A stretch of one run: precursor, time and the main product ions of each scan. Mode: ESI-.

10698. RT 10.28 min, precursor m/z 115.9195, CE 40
99.925,28.5
100.925,1.9
115.920,100.0

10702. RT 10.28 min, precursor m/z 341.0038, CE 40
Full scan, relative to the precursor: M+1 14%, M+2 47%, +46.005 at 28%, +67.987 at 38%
165.201,22.8
221.099,100.0
236.994,28.8
300.989,32.2

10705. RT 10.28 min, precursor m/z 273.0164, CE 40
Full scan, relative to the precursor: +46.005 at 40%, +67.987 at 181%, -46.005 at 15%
92.995,16.0
117.955,16.7
185.001,22.4
219.766,100.0
232.982,26.4
250.264,17.3
252.989,33.7

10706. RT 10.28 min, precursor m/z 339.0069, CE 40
71.047,18.9
183.012,100.0
184.021,28.8
219.777,98.4
219.804,38.7
278.986,35.6
303.189,18.7

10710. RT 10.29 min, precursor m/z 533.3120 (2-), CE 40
78.958,29.7
90.932,9.6
146.922,8.3
152.995,56.6
192.150,6.5
219.810,44.3
267.233,100.0
268.237,33.9
295.264,62.2
328.900,6.3
397.193,9.2
424.983,7.8
465.281,18.0
533.314,25.8
618.803,6.3
727.926,6.9
771.360,8.8
799.395,9.3

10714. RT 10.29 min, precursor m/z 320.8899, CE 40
78.958,26.4
88.117,16.6
116.928,100.0
240.990,20.4
300.988,16.2

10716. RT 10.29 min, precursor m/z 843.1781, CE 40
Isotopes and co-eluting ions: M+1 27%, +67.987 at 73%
112.984,68.9
117.153,15.3
171.126,15.0
240.015,15.6
248.959,26.2
267.233,100.0
490.891,17.8
503.239,36.2
544.876,18.3

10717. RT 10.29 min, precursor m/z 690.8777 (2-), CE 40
106.443,16.0
112.985,100.0
159.638,15.1
227.203,19.7
248.768,14.7
248.961,34.4
286.922,16.6
303.450,29.0
392.376,17.5

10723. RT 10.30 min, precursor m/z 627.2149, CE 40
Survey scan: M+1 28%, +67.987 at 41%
112.984,22.6
218.047,98.5
255.233,100.0
371.890,9.6
423.251,36.9
491.237,24.2
559.774,8.7

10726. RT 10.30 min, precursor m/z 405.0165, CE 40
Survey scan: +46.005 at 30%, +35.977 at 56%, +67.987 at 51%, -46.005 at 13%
142.020,60.7
240.990,100.0
255.748,64.6
396.119,72.7

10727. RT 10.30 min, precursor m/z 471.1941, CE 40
61.049,11.1
92.868,10.3
100.932,36.6
112.984,43.7
115.920,75.4
130.943,100.0
198.931,46.5
211.208,12.1
218.753,37.5
218.788,10.9
219.008,11.1
264.820,11.0
267.233,39.5
319.125,9.9
329.183,12.1
335.221,29.2

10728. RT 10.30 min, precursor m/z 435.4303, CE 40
78.958,5.9
110.984,4.7
167.011,4.8
185.021,2.5
267.233,100.0
268.237,5.8

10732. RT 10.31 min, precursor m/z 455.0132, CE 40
69.948,13.7
112.985,65.8
114.989,21.3
152.995,18.5
227.201,100.0
266.237,15.8
293.808,15.9
308.049,17.4

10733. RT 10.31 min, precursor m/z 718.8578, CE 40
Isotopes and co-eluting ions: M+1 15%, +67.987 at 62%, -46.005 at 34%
117.879,8.3
146.960,28.7
174.955,100.0
242.942,29.4
310.931,26.0
314.133,8.0
378.920,24.5
391.230,7.7
695.274,8.3

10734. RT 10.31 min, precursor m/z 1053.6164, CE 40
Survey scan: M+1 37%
78.958,65.9
96.968,5.9
108.917,2.7
128.108,2.9
152.995,100.0
219.012,6.3
219.037,19.8
236.032,3.4
267.233,39.1
295.264,25.5
560.297,15.4
588.336,12.6
1053.622,33.2

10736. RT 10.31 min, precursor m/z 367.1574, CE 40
59.982,13.3
97.878,11.2
99.925,59.2
115.919,32.9
116.927,90.8
289.330,10.8
346.989,16.4
367.158,100.0

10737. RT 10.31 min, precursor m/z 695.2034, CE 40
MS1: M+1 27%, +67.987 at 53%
69.970,11.9
112.984,27.5
115.920,14.0
124.958,11.6
218.825,35.0
218.851,85.4
220.848,10.7
255.233,100.0
366.003,14.7
423.252,27.3
429.515,13.0
435.017,13.2
491.243,47.9
492.376,15.2
566.635,14.2
669.448,13.6

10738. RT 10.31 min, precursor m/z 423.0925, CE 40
78.958,2.8
110.984,2.3
185.021,2.7
255.233,100.0
256.236,2.3

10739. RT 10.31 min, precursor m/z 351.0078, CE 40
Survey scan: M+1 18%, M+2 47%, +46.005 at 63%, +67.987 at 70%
84.120,12.2
219.151,100.0
262.994,13.4
290.984,14.1
306.309,11.0

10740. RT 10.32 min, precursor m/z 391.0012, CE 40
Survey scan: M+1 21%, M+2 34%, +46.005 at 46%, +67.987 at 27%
54.970,39.1
57.020,38.7
96.944,47.5
219.098,48.4
219.145,100.0
219.188,45.9
224.863,70.4
266.984,50.8

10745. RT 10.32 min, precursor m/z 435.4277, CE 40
78.958,7.3
110.984,6.1
167.011,6.4
185.021,2.5
267.233,100.0
268.236,6.2

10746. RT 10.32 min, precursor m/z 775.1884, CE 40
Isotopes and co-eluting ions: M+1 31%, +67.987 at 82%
112.985,60.9
155.858,11.0
267.232,100.0
435.253,14.9
446.416,12.1
503.239,54.5
618.742,11.8
639.214,12.1
694.300,22.1

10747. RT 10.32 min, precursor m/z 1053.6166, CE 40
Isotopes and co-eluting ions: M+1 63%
78.958,71.8
96.968,5.6
98.940,2.8
112.099,2.7
152.995,100.0
190.055,3.2
218.029,18.6
218.056,22.9
267.233,30.0
289.770,3.8
295.263,24.0
560.298,25.9
588.333,11.7
1053.612,35.2

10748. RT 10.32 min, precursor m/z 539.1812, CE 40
78.958,9.0
100.932,18.1
112.984,43.7
115.919,53.1
130.943,78.8
152.996,12.6
178.123,10.2
197.201,9.7
198.931,41.8
217.938,20.1
217.964,100.0
266.920,10.6
267.232,20.5
335.221,27.5

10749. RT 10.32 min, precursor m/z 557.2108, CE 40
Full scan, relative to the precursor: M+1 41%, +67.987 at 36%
58.015,23.9
71.079,24.4
78.958,34.7
110.974,41.1
131.824,26.7
148.955,100.0
152.996,40.5
216.942,39.9
253.217,82.2
267.238,30.9
284.932,54.1
303.362,28.3

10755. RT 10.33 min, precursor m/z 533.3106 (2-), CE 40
78.958,32.9
146.922,13.9
152.995,58.6
192.928,11.6
218.072,9.6
218.828,29.5
218.853,42.0
267.233,100.0
268.237,42.0
295.264,78.8
296.266,11.6
328.903,12.5
397.194,11.4
465.282,22.2
533.313,26.2
669.603,8.7
771.357,12.9
788.666,8.7

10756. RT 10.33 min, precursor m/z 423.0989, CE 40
78.958,2.6
110.984,2.2
185.021,2.4
255.233,100.0
256.236,3.5

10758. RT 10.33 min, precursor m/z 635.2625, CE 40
78.958,60.4
110.984,9.1
152.994,29.7
158.978,17.5
171.006,12.9
227.201,100.0
228.204,93.3
229.207,24.2
255.232,30.3
256.236,28.1
407.223,8.9
635.267,15.3

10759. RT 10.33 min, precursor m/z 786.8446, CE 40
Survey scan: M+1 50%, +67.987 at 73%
63.888,11.1
146.960,28.9
154.114,10.0
174.955,100.0
182.851,11.0
217.803,98.1
217.830,48.7
242.943,15.1
269.832,11.6
310.931,20.7
316.159,14.6
378.920,41.2
490.158,11.5
648.650,13.1

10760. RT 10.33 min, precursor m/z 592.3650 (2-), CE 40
112.984,17.3
126.061,10.0
138.250,12.5
152.995,82.2
167.010,29.9
184.950,11.5
221.906,40.9
223.740,10.6
234.999,14.4
267.232,91.1
279.233,100.0
335.219,14.7
427.148,10.8

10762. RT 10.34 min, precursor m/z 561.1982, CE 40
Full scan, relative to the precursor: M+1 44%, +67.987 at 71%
78.958,49.4
152.995,34.7
217.874,21.1
217.912,73.5
217.956,64.5
218.069,25.6
224.835,24.1
224.860,28.4
255.231,28.8
267.234,100.0
268.236,29.1
493.210,53.5

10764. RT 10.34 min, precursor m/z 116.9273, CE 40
99.925,18.4
100.925,4.2
101.923,0.5
116.928,100.0

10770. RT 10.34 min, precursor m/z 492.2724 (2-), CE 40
78.958,15.1
108.854,2.7
110.983,3.6
140.011,2.6
152.995,11.4
167.011,2.7
196.037,7.5
218.706,15.1
218.732,4.6
227.200,15.5
255.232,36.2
256.236,100.0
267.233,38.4
295.264,84.9
423.252,4.0
424.255,54.2
658.267,2.9
731.929,3.1

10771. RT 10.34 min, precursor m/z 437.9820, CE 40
78.958,16.4
80.962,3.5
110.984,9.9
112.988,3.0
167.011,9.4
168.014,3.4
169.015,3.9
221.091,4.9
267.233,56.7
268.236,51.7
269.239,100.0
270.243,8.5

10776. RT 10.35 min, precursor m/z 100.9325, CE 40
83.929,0.9
86.000,2.6
100.932,100.0

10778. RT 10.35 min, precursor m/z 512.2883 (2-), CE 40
78.958,11.3
102.956,2.3
104.953,3.0
112.984,2.4
152.995,28.5
218.098,8.3
218.125,13.9
267.233,100.0
268.237,8.8
270.182,2.2
306.703,2.1
512.287,20.2
603.346,6.3
757.347,9.9
777.029,2.1

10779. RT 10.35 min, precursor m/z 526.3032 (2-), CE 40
78.958,24.3
152.995,61.4
181.038,4.0
218.986,30.1
267.233,92.1
268.236,10.3
295.264,100.0
296.268,8.5
316.652,3.9
401.185,5.3
526.304,53.4
603.345,5.3
631.380,5.7
691.491,4.2
757.349,13.8
758.340,6.2
785.376,8.1
950.946,4.8

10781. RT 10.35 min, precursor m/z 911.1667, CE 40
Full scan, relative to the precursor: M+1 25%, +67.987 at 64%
78.958,13.1
112.984,100.0
167.010,11.4
180.971,14.1
248.960,27.9
267.233,84.9
283.155,9.4
331.778,9.6
435.254,29.8
462.729,10.4
503.241,43.0
631.462,11.6
658.296,10.6
767.152,12.4

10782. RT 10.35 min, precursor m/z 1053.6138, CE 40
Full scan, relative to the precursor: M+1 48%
78.958,75.5
89.871,2.9
96.968,7.7
112.984,3.7
133.932,2.7
150.033,2.6
152.995,100.0
217.821,37.2
267.232,35.4
295.263,22.9
560.298,19.4
588.332,10.3
1053.618,35.8

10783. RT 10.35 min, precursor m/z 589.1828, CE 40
112.984,100.0
115.919,10.0
130.943,8.4
180.972,16.4
218.829,3.6
218.855,3.5
248.960,48.7
316.947,26.4
384.935,3.6

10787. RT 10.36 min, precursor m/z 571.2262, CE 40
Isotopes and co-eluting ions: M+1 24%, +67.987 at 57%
78.958,10.1
110.984,7.3
112.984,4.0
167.010,12.2
185.022,2.9
219.971,3.8
267.233,100.0
268.236,3.0
435.251,50.8
436.255,2.2
503.238,25.7

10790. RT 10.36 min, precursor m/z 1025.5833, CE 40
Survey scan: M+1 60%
78.958,65.7
96.968,5.9
150.980,3.3
152.995,100.0
171.005,2.2
267.233,64.1
267.265,3.3
349.148,2.2
399.980,2.2
448.819,2.1
560.299,26.5
561.301,2.2
603.343,2.4
694.244,2.5
1025.584,35.9

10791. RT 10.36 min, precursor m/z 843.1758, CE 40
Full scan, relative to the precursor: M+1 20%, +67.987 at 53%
62.075,7.8
78.957,12.1
110.985,9.3
112.985,99.1
167.010,15.8
180.972,11.2
221.204,27.1
248.961,21.3
267.233,100.0
435.253,22.6
444.531,7.6
503.237,44.8
539.533,8.5
593.209,12.0

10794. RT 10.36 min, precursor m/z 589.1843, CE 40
100.932,3.6
112.984,100.0
115.919,13.7
130.943,11.4
180.972,14.3
218.089,7.4
248.960,47.2
316.948,24.9
384.937,3.2

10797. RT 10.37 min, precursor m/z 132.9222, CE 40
100.932,5.0
115.920,100.0
116.920,7.8
117.918,5.6
132.922,11.1

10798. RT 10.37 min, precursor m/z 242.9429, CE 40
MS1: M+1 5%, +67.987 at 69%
115.919,2.3
118.965,17.3
146.960,77.6
160.976,2.4
174.955,100.0
218.759,4.8
218.785,2.1

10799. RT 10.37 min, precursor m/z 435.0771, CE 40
78.958,8.6
110.984,6.9
167.011,9.6
185.021,2.2
267.233,100.0

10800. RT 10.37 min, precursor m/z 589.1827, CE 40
100.932,4.5
112.984,100.0
115.919,16.1
130.943,10.3
180.972,17.2
248.960,46.8
316.948,24.0
384.936,2.7

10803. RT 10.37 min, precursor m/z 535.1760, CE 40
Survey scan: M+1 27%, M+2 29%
78.958,100.0
80.923,13.0
85.105,13.3
115.919,23.9
127.977,15.4
152.996,21.9
178.884,19.1
193.907,32.1
196.894,31.8
267.233,18.7
491.191,28.7
499.169,15.2
535.175,82.8

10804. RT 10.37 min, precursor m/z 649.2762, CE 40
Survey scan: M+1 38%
56.930,7.4
78.958,100.0
104.953,14.5
112.985,7.8
152.995,54.9
171.006,30.2
214.042,8.0
217.835,14.6
217.860,88.6
240.928,8.5
248.960,7.7
308.919,14.2
401.824,7.8
421.238,14.2
649.278,29.2

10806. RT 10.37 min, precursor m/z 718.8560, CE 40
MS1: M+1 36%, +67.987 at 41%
60.962,8.7
113.939,8.7
146.960,35.9
174.955,100.0
180.843,11.2
242.942,34.4
310.931,34.6
378.919,23.2

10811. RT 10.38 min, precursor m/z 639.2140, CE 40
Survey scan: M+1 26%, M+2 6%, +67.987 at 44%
78.958,10.7
110.984,7.8
112.984,15.5
167.011,15.9
185.022,2.6
219.106,6.0
234.999,2.1
267.233,100.0
268.237,4.2
335.219,2.4
435.251,53.5
436.256,2.5
503.238,31.3

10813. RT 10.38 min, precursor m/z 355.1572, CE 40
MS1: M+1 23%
64.931,4.1
99.924,59.6
100.932,7.1
115.919,27.5
116.927,100.0
138.102,4.2
210.997,5.9
217.833,20.1
217.860,30.3
314.988,4.8
355.158,95.7

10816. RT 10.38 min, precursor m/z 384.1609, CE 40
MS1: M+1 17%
99.924,11.8
112.984,100.0
115.920,4.3
116.927,6.5
180.972,11.5
219.147,7.7
248.960,12.5
255.232,4.9
358.182,4.4
384.163,2.8

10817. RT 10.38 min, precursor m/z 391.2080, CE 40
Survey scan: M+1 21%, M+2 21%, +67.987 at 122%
57.054,9.7
96.987,10.8
112.984,60.3
219.117,19.8
219.156,19.5
224.851,12.9
224.874,14.5
255.232,100.0
323.220,93.8
350.989,16.9

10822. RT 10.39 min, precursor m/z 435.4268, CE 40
78.958,10.0
110.984,7.8
167.010,9.4
185.021,2.3
218.178,2.4
267.233,100.0
268.236,6.4

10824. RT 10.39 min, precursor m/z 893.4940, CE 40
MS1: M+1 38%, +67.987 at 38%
78.958,15.4
110.984,9.5
152.995,2.6
167.010,10.9
185.022,3.0
267.233,100.0
268.236,2.3
435.251,67.8
436.256,2.7
893.497,7.1

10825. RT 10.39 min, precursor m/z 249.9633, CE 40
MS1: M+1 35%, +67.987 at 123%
79.956,9.0
100.986,6.5
112.984,100.0
113.988,91.2
135.923,6.7

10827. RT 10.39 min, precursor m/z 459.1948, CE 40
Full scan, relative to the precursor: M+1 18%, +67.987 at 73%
80.104,9.5
112.984,91.6
122.036,9.1
164.835,9.3
224.790,9.9
250.026,9.8
255.233,73.2
323.220,100.0
353.951,11.4

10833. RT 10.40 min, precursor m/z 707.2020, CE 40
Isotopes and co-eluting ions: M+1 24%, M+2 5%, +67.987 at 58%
78.958,7.8
110.984,8.0
112.984,41.4
167.010,17.0
180.973,4.7
185.022,2.4
218.756,4.2
234.999,3.8
267.233,100.0
268.236,3.5
335.221,4.0
435.251,37.1
435.316,2.5
503.238,50.7
504.242,3.3
571.222,3.5
593.210,3.7

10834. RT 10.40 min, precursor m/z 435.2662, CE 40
78.958,11.2
110.984,8.3
167.011,10.0
185.021,2.5
267.233,100.0
268.236,3.1

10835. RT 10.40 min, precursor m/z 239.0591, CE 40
74.990,9.4
91.021,7.6
102.956,47.8
112.984,4.4
149.008,3.1
206.996,2.7
218.085,19.0
222.959,2.1
223.002,3.9
223.028,100.0
223.054,2.4
224.027,2.5

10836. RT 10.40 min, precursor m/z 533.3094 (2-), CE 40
78.958,35.3
127.227,6.8
132.639,8.5
152.995,53.4
164.283,7.5
192.927,8.6
218.328,49.5
218.355,14.3
255.233,59.8
267.233,100.0
268.236,31.6
295.263,73.4
432.988,7.2
465.283,27.1
472.914,8.2
533.313,23.2
771.363,11.2
874.871,7.3

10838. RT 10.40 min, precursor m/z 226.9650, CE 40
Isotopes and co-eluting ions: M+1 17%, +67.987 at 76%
92.995,11.3
102.987,16.8
114.987,17.5
130.982,100.0
142.991,17.9
158.977,86.1
162.997,18.5
178.993,11.1
186.999,7.8
219.028,50.4

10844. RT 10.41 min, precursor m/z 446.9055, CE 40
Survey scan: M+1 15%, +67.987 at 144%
146.960,49.7
174.955,100.0
186.147,4.0
193.233,5.3
208.143,4.7
218.751,8.3
242.943,41.9
306.736,4.1
406.995,5.1

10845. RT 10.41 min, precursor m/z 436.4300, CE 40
78.958,12.2
110.984,9.3
167.010,9.7
168.014,2.2
185.020,2.4
217.795,3.2
267.233,27.5
268.237,100.0
268.261,2.2
269.239,3.9

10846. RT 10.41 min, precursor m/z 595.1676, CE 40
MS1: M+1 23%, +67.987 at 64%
78.958,11.1
112.984,100.0
131.042,10.3
137.900,10.2
218.140,40.5
218.167,72.4
248.959,17.5
255.232,51.0
313.193,11.5
323.221,42.3
391.209,14.6

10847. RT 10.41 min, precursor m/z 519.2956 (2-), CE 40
78.958,44.3
110.975,13.1
110.984,14.3
136.931,5.7
152.995,20.9
164.926,8.3
167.010,24.4
178.963,5.6
267.233,100.0
268.236,6.4
303.445,5.1
314.986,4.7
387.162,18.6
428.779,4.5
455.268,4.7
519.295,12.4
617.355,4.3
771.367,7.1

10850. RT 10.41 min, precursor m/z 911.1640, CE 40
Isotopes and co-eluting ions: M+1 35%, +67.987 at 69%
78.958,12.3
110.984,8.3
112.984,100.0
116.040,6.9
167.011,23.7
180.972,11.6
224.861,10.7
248.960,30.4
267.233,99.8
435.183,6.1
435.252,24.2
446.929,11.3
503.237,30.0
557.679,7.4
571.224,13.7
593.206,7.0
632.174,9.3
737.522,7.4

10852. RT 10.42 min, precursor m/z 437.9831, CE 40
78.958,18.1
80.962,3.1
110.984,10.7
112.988,2.7
167.011,10.2
168.014,4.5
169.015,5.2
185.021,2.2
267.233,52.8
268.236,50.4
269.239,100.0
270.242,7.6

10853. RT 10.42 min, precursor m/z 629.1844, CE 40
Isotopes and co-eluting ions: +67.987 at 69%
84.991,10.4
102.956,33.7
110.984,12.8
167.011,13.3
267.233,100.0
307.696,9.3
426.078,10.0
435.252,28.1
492.862,10.2
493.211,31.8
549.994,11.2

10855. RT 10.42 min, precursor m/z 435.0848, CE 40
78.958,10.0
110.984,7.6
167.010,9.8
267.233,100.0
268.236,2.5

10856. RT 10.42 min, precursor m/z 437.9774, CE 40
78.958,16.2
80.962,2.7
110.984,11.4
112.988,3.0
167.010,9.8
168.014,4.3
169.015,5.3
185.021,2.6
267.233,52.1
268.236,49.4
269.239,100.0
270.242,7.8

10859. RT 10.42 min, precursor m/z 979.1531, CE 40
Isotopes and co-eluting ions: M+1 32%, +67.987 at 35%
78.958,15.8
110.984,7.1
112.984,100.0
167.011,20.4
179.171,6.3
180.972,12.4
218.769,7.0
248.961,29.1
267.232,87.6
316.947,13.6
378.939,8.0
435.252,23.9
446.926,12.3
503.242,20.8
571.230,11.5
593.204,8.0
639.218,28.8
877.916,7.9

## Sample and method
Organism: Edwardsiella tarda
Instrument: Agilent 6470A
Run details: material: Bacterial cells; strain: ATCC 15947; medium: M9 minimal medium; treatment: exogenous L-arginine; time: 5 h; sample source: Wild-type
Project: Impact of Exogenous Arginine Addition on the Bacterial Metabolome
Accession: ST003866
